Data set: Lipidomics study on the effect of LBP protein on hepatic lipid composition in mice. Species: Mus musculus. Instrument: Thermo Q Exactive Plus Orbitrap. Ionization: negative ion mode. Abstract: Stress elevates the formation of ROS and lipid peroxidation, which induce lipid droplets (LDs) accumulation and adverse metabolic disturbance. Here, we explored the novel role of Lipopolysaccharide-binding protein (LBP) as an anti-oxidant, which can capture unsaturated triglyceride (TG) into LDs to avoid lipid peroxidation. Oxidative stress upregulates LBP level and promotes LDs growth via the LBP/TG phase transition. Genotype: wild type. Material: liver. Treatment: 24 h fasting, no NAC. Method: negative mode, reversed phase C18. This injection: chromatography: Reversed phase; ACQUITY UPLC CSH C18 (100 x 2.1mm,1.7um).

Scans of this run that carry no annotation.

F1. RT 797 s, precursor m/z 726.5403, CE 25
78.9178 (999)
711.5354 (70)

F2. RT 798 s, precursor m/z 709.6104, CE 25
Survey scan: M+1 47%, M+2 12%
88.0028 (999)
87.0076 (754)
626.4153 (381)
543.6655 (325)
194.0594 (323)
120.0252 (311)
98.0307 (305)
214.7709 (305)
353.1306 (294)
459.0935 (275)
264.0546 (265)

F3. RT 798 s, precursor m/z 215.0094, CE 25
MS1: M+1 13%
215.0094 (999)
215.1276 (8)
215.0588 (8)
214.9609 (7)
215.0483 (5)

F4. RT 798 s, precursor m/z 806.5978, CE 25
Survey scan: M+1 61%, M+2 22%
115.9197 (999)
158.9746 (780)
100.9326 (86)
99.9246 (33)

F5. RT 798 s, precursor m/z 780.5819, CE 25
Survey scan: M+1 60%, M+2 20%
115.9197 (999)
158.9747 (765)
100.9326 (79)

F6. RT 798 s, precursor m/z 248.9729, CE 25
248.9730 (999)
112.9847 (113)

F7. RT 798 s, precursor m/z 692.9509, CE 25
646.6154 (999)
390.3745 (210)
647.6180 (165)
616.6018 (55)
237.2218 (54)
364.3583 (51)
263.2373 (44)
614.5856 (42)
365.3423 (39)
406.3693 (36)

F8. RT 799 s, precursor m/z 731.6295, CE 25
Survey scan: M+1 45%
84.0080 (999)
301.2134 (345)
646.6146 (329)
83.0240 (214)
722.9675 (88)
390.3779 (75)
584.2121 (75)
82.9530 (69)
720.2456 (68)
721.0682 (67)
109.0906 (59)

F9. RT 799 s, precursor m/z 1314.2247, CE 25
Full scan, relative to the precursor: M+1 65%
646.6168 (999)
620.5986 (759)
301.2151 (523)
771.2110 (201)
317.8963 (145)
75.9951 (142)
704.8298 (134)
251.0607 (133)
95.0204 (125)

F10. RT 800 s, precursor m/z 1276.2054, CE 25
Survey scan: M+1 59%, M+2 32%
1276.2065 (999)
646.5993 (50)
301.2336 (40)
672.6096 (33)
386.2552 (16)
87.8652 (12)
170.0893 (11)

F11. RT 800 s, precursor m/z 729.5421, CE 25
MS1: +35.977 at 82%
80.9157 (999)
729.5376 (769)
683.6401 (128)
280.2433 (121)
641.9515 (121)
625.2948 (114)
139.1741 (107)
155.8973 (105)

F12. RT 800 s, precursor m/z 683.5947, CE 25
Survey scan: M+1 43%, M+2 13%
301.2243 (999)
75.6855 (392)
625.2201 (360)
173.0565 (304)

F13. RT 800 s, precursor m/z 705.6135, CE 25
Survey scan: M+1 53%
84.0080 (999)
620.5996 (563)
83.0238 (156)
364.3588 (109)
301.2096 (96)
82.9530 (62)
590.5941 (46)
379.0306 (33)
380.3583 (32)
183.1315 (32)
305.3282 (31)

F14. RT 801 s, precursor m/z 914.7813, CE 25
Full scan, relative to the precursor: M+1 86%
293.1761 (999)
236.1051 (962)
221.1541 (627)
279.2334 (396)
102.9556 (276)
854.6660 (243)
367.3584 (114)
220.1467 (91)
110.9463 (58)
198.8620 (41)
125.1040 (38)
112.9842 (38)

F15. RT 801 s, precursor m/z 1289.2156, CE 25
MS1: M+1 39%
620.5992 (999)
621.6086 (868)
301.2391 (265)
1280.2100 (197)
311.8033 (177)
452.0156 (174)
525.1532 (163)
1035.5974 (161)
237.7869 (150)

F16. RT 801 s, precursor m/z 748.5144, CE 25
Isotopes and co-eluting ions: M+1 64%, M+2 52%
126.9041 (999)
301.2290 (97)
127.0392 (41)
101.0236 (36)

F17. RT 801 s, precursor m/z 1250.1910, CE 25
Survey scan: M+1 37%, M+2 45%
1250.1914 (999)
646.6003 (90)
138.9087 (41)
301.2402 (22)
1232.1809 (19)
452.0937 (15)
612.8519 (13)
645.0256 (13)
1213.8888 (13)
135.8270 (11)
139.8709 (10)

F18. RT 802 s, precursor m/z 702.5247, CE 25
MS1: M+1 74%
80.9157 (999)
78.9178 (98)

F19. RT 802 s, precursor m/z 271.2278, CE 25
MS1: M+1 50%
271.2273 (999)
225.2206 (51)
253.1806 (36)
155.1031 (26)
91.9415 (25)
218.7550 (24)

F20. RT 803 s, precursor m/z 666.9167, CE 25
620.5990 (999)
364.3580 (167)
621.6019 (156)
590.5887 (59)
263.2386 (49)
338.3432 (46)
237.2224 (42)
339.3277 (36)

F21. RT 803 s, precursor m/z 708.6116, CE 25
87.0076 (999)
301.2384 (73)
301.2044 (62)
110.9493 (57)
159.1629 (45)

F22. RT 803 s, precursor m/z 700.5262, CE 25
78.9178 (999)
654.6311 (112)
144.9026 (35)
685.1812 (31)
614.8596 (31)
672.6023 (31)

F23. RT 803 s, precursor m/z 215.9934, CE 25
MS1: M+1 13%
215.9931 (999)
144.0079 (22)

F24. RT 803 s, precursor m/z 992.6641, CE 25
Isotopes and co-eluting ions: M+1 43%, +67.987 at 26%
112.9846 (999)
180.9722 (112)

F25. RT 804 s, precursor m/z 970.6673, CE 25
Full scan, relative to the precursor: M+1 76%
115.9197 (999)
158.9747 (774)
301.2313 (90)
100.9325 (54)
99.9245 (32)
303.2334 (30)

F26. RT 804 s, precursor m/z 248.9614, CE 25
112.9846 (999)

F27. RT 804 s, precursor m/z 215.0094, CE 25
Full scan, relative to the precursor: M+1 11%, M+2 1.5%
215.0093 (999)
215.1272 (8)
215.0578 (8)
214.9606 (6)
214.9705 (5)
215.0483 (5)

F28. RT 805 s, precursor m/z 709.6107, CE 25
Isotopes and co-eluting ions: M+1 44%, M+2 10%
87.0075 (999)
301.2181 (565)
88.0030 (291)
195.2471 (182)
392.9899 (181)
190.9470 (177)
168.0714 (172)
97.8552 (170)
203.8611 (167)

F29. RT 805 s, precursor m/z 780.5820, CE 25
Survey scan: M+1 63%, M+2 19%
115.9197 (999)
158.9747 (781)
100.9326 (84)

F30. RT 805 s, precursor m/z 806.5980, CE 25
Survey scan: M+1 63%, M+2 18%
115.9197 (999)
158.9746 (737)
100.9326 (77)

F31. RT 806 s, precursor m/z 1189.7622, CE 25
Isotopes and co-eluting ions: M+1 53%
152.9950 (999)
1189.7612 (664)
279.2332 (319)
433.2351 (264)
435.2504 (171)
281.2480 (167)
283.2641 (156)
697.4818 (140)
415.2270 (122)
699.4972 (121)
78.9578 (120)
417.2386 (78)
434.2444 (71)
419.2570 (70)

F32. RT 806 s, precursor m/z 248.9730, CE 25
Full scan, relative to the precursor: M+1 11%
248.9729 (999)
112.9846 (52)

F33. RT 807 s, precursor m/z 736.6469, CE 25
89.0233 (999)
112.9845 (884)
113.9881 (74)
301.2246 (61)
87.0075 (48)
725.0978 (42)
424.4073 (42)
231.2772 (40)
172.1341 (37)
91.0691 (34)

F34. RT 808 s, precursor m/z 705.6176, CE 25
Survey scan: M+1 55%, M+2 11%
84.0080 (999)
620.6030 (392)
83.0240 (278)
470.1768 (159)
230.0987 (139)
488.5672 (133)

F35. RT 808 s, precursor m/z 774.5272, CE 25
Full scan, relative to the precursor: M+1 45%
126.9040 (999)
229.7842 (34)
301.2216 (34)

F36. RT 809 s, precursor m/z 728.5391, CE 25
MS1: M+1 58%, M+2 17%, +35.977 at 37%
80.9157 (999)
682.6364 (261)
78.9177 (124)
301.2131 (79)

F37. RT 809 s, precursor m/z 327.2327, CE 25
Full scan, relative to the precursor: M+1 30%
327.2291 (999)
283.2446 (714)
301.2425 (329)
75.0073 (250)
301.2027 (243)
316.6823 (159)
297.0946 (141)
253.9805 (132)

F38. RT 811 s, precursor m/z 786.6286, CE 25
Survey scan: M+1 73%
139.0063 (999)
96.9589 (228)
283.2630 (203)
112.9846 (196)
769.6088 (133)
242.9462 (133)
363.3548 (122)
279.2340 (117)
301.2255 (110)

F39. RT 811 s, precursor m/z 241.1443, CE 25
241.1447 (999)
104.9529 (475)
110.1198 (215)
96.8967 (187)

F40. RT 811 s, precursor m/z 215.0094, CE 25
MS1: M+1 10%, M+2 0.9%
215.0092 (999)
215.1270 (8)
215.0577 (7)
214.9596 (7)
215.0483 (6)
